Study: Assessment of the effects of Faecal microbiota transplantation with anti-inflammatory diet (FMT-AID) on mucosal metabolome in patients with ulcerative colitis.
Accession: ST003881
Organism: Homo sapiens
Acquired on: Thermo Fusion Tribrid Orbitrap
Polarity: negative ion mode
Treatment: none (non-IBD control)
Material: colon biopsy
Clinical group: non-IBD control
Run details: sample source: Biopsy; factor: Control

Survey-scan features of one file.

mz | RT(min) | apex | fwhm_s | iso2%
89.015 | 7.65 | 1.5e4 | 43 | -
244.119 | 7.65 | 1.3e4 | 21 | -
112.988 | 7.65 | 1.0e4 | 41 | -
255.053 | 7.65 | 9.0e3 | 11 | -
130.929 | 7.65 | 8.1e3 | 7 | -
374.907 | 7.65 | 6.7e3 | 46 | -
174.930 | 7.65 | 6.3e3 | 32 | -
283.119 | 7.68 | 9.1e4 | 16 | -
674.373 | 7.68 | 3.1e4 | 7 | -
222.950 | 7.68 | 1.2e4 | 62 | -
206.082 | 7.68 | 9.1e3 | 11 | -
259.010 | 7.68 | 8.1e3 | 12 | -
145.942 | 7.68 | 7.8e3 | 112 | -
139.015 | 7.68 | 6.8e3 | 44 | -
438.979 | 7.68 | 6.8e3 | 36 | -
299.259 | 7.68 | 6.7e3 | 32 | -
100.922 | 7.68 | 4.8e3 | 14 | -
348.193 | 7.71 | 3.1e4 | 7 | -
135.045 | 7.71 | 1.8e4 | 43 | -
781.347 | 7.71 | 1.6e4 | 7 | -
228.994 | 7.71 | 1.3e4 | 43 | -
116.931 | 7.71 | 7.7e3 | 28 | -
184.993 | 7.71 | 6.8e3 | 16 | -
324.882 | 7.71 | 6.1e3 | 16 | -
157.051 | 7.74 | 2.8e4 | 275 | -
247.082 | 7.74 | 2.7e4 | 12 | -
204.957 | 7.74 | 2.1e4 | 101 | -
280.938 | 7.74 | 2.0e4 | 117 | -
247.023 | 7.74 | 1.5e4 | 9 | -
358.199 | 7.74 | 1.1e4 | 14 | -
437.099 | 7.74 | 8.2e3 | 9 | -
229.108 | 7.74 | 7.2e3 | 11 | -
184.950 | 7.74 | 6.7e3 | 43 | -
144.045 | 7.77 | 6.2e4 | 16 | -
364.125 | 7.77 | 3.3e4 | 190 | -
338.172 | 7.77 | 1.2e4 | 9 | -
342.240 | 7.77 | 1.1e4 | 20 | -
211.061 | 7.77 | 9.3e3 | 185 | -
364.188 | 7.77 | 9.2e3 | 11 | -
176.035 | 7.77 | 7.9e3 | 34 | -
372.214 | 7.77 | 7.1e3 | 7 | -
142.925 | 7.77 | 6.9e3 | 14 | -
171.986 | 7.77 | 6.9e3 | 34 | -
146.025 | 7.77 | 6.0e3 | 28 | -
91.013 | 7.80 | 4.5e4 | 34 | -
195.064 | 7.80 | 2.6e4 | 9 | -
164.035 | 7.80 | 1.8e4 | 18 | -
189.077 | 7.80 | 1.4e4 | 16 | -
323.029 | 7.80 | 8.6e3 | 21 | -
116.942 | 7.80 | 8.2e3 | 123 | -
234.912 | 7.80 | 6.3e3 | 16 | -
421.884 | 7.80 | 4.7e3 | 11 | -
270.096 | 7.83 | 3.8e4 | 9 | -
334.187 | 7.83 | 2.7e4 | 7 | -
145.050 | 7.83 | 2.1e4 | 12 | -
196.025 | 7.83 | 1.2e4 | 25 | -
731.347 | 7.83 | 9.1e3 | 7 | -
347.135 | 7.83 | 7.8e3 | 7 | -
226.065 | 7.83 | 5.6e3 | 14 | -
245.103 | 7.86 | 8.5e3 | 32 | -
205.035 | 7.89 | 7.6e3 | 124 | -
443.288 | 7.92 | 3.0e4 | 7 | -
393.109 | 7.92 | 2.2e4 | 28 | -
205.072 | 7.92 | 1.7e4 | 103 | -
374.176 | 7.92 | 1.3e4 | 12 | -
557.331 | 7.95 | 2.1e4 | 7 | -
275.104 | 7.95 | 1.9e4 | 9 | -
130.929 | 7.95 | 1.0e4 | 23 | -
330.921 | 7.95 | 7.6e3 | 34 | -
152.978 | 7.98 | 4.3e4 | 284 | -
239.054 | 7.98 | 1.9e4 | 18 | -
515.284 | 8.01 | 4.0e4 | 7 | -
127.076 | 8.01 | 3.4e4 | 16 | -
304.080 | 8.01 | 2.0e4 | 9 | -
379.094 | 8.01 | 1.0e4 | 9 | -
208.054 | 8.01 | 6.9e3 | 41 | -
73.029 | 8.01 | 6.7e3 | 18 | -
266.053 | 8.01 | 6.1e3 | 12 | -
257.919 | 8.01 | 5.6e3 | 14 | -
227.093 | 8.04 | 6.0e4 | 12 | -
168.030 | 8.04 | 3.1e4 | 20 | -
244.972 | 8.04 | 2.1e4 | 103 | -
254.939 | 8.04 | 1.2e4 | 103 | -
255.233 | 8.04 | 8.1e3 | 36 | -
238.072 | 8.04 | 8.0e3 | 7 | -
198.923 | 8.04 | 7.8e3 | 12 | -
170.986 | 8.04 | 6.0e3 | 21 | -
213.077 | 8.04 | 5.9e3 | 16 | -
266.919 | 8.04 | 5.6e3 | 16 | -
162.934 | 8.04 | 5.2e3 | 23 | -
269.103 | 8.07 | 2.4e4 | 14 | -
294.954 | 8.07 | 1.8e4 | 140 | -
237.077 | 8.07 | 1.1e4 | 21 | -
229.108 | 8.07 | 1.1e4 | 27 | -
248.073 | 8.07 | 8.9e3 | 64 | -
174.960 | 8.07 | 8.5e3 | 46 | -
181.014 | 8.07 | 8.0e3 | 85 | -
526.849 | 8.07 | 7.0e3 | 23 | -
328.890 | 8.07 | 6.9e3 | 23 | -
240.081 | 8.07 | 4.7e3 | 11 | -
196.985 | 8.09 | 1.1e4 | 16 | -
177.056 | 8.09 | 1.0e4 | 68 | -
132.049 | 8.09 | 8.7e3 | 121 | -
324.882 | 8.09 | 7.9e3 | 20 | -
115.923 | 8.09 | 6.3e3 | 32 | -
246.062 | 8.09 | 5.6e3 | 9 | -
223.098 | 8.09 | 5.6e3 | 11 | -
243.030 | 8.12 | 5.1e4 | 7 | -
146.923 | 8.12 | 4.5e4 | 39 | -
217.108 | 8.12 | 3.1e4 | 11 | -
385.162 | 8.12 | 2.6e4 | 11 | -
179.071 | 8.12 | 9.1e3 | 80 | -
468.247 | 8.12 | 8.3e3 | 7 | -
68.996 | 8.12 | 8.0e3 | 91 | -
192.993 | 8.12 | 7.8e3 | 75 | -
249.964 | 8.12 | 7.4e3 | 20 | -
116.931 | 8.12 | 7.3e3 | 18 | -
142.929 | 8.12 | 7.0e3 | 37 | -
166.994 | 8.12 | 6.5e3 | 9 | -
215.129 | 8.12 | 6.0e3 | 25 | -
360.130 | 8.15 | 5.2e4 | 9 | -
387.166 | 8.15 | 4.1e4 | 9 | -
200.129 | 8.15 | 2.2e4 | 9 | -
303.139 | 8.15 | 1.8e4 | 7 | -
89.026 | 8.15 | 1.5e4 | 52 | -
200.093 | 8.15 | 1.3e4 | 270 | -
385.151 | 8.15 | 6.8e3 | 7 | -
398.887 | 8.15 | 5.9e3 | 11 | -
172.061 | 8.15 | 5.8e3 | 27 | -
173.082 | 8.18 | 9.7e4 | 12 | -
369.218 | 8.18 | 3.1e4 | 7 | -
381.116 | 8.18 | 2.9e4 | 9 | -
90.994 | 8.18 | 2.7e4 | 9 | -
398.106 | 8.18 | 1.5e4 | 9 | -
213.056 | 8.18 | 1.2e4 | 11 | -
222.950 | 8.18 | 8.1e3 | 12 | -
341.124 | 8.18 | 7.3e3 | 16 | -
203.087 | 8.18 | 6.7e3 | 9 | -
374.907 | 8.18 | 6.1e3 | 21 | -
173.539 | 8.21 | 4.0e4 | 11 | -
182.075 | 8.21 | 2.3e4 | 361 | -
198.041 | 8.21 | 9.4e3 | 14 | -
262.070 | 8.21 | 7.9e3 | 23 | -
195.030 | 8.21 | 6.3e3 | 11 | -
407.007 | 8.21 | 5.5e3 | 11 | -
91.013 | 8.24 | 4.3e4 | 18 | -
569.367 | 8.24 | 4.3e4 | 7 | -
180.016 | 8.24 | 1.2e4 | 123 | -
317.114 | 8.24 | 1.1e4 | 20 | -
134.922 | 8.24 | 6.6e3 | 20 | -
163.061 | 8.24 | 6.2e3 | 18 | -
491.193 | 8.27 | 4.2e4 | 5 | -
453.235 | 8.27 | 1.6e4 | 7 | -
175.098 | 8.27 | 1.4e4 | 27 | -
183.005 | 8.27 | 1.2e4 | 27 | -
319.130 | 8.27 | 1.0e4 | 12 | -
229.012 | 8.27 | 8.4e3 | 25 | -
409.091 | 8.30 | 7.6e4 | 5 | -
149.061 | 8.30 | 6.3e4 | 9 | -
390.996 | 8.30 | 5.8e4 | 11 | -
397.013 | 8.30 | 5.3e4 | 11 | -
251.009 | 8.30 | 3.9e4 | 9 | -
121.066 | 8.30 | 3.9e4 | 9 | -
289.039 | 8.30 | 3.6e4 | 9 | -
292.976 | 8.30 | 3.4e4 | 9 | -
340.982 | 8.30 | 3.3e4 | 9 | -
458.984 | 8.30 | 3.2e4 | 11 | -
465.001 | 8.30 | 1.8e4 | 11 | -
305.064 | 8.30 | 1.7e4 | 11 | -
189.113 | 8.30 | 1.5e4 | 20 | -
369.999 | 8.30 | 1.5e4 | 7 | -
346.984 | 8.30 | 1.1e4 | 7 | -
253.006 | 8.30 | 1.1e4 | 11 | -
267.044 | 8.33 | 3.5e4 | 126 | -
266.036 | 8.33 | 3.3e4 | 98 | -
207.030 | 8.33 | 2.6e4 | 18 | -
526.971 | 8.33 | 2.0e4 | 11 | -
150.002 | 8.33 | 1.9e4 | 14 | -
233.057 | 8.33 | 1.8e4 | 82 | -
231.124 | 8.33 | 1.6e4 | 11 | -
258.021 | 8.33 | 1.3e4 | 69 | -
359.135 | 8.33 | 9.6e3 | 7 | -
178.957 | 8.33 | 6.6e3 | 39 | -
197.082 | 8.36 | 1.4e4 | 87 | -
130.929 | 8.36 | 1.1e4 | 27 | -
432.181 | 8.36 | 1.0e4 | 11 | -
244.156 | 8.36 | 9.2e3 | 7 | -
181.087 | 8.36 | 8.7e3 | 20 | -
203.995 | 8.36 | 8.5e3 | 75 | -
202.997 | 8.39 | 7.6e4 | 108 | -
277.067 | 8.39 | 2.6e4 | 7 | -
418.980 | 8.39 | 2.3e4 | 7 | -
271.050 | 8.39 | 2.1e4 | 7 | -
337.123 | 8.39 | 2.1e4 | 9 | -
191.035 | 8.39 | 2.0e4 | 11 | -
210.041 | 8.39 | 9.4e3 | 27 | -
205.087 | 8.39 | 7.9e3 | 75 | -
237.113 | 8.42 | 2.4e4 | 9 | -
266.018 | 8.42 | 1.7e4 | 89 | -
365.182 | 8.42 | 8.5e3 | 9 | -
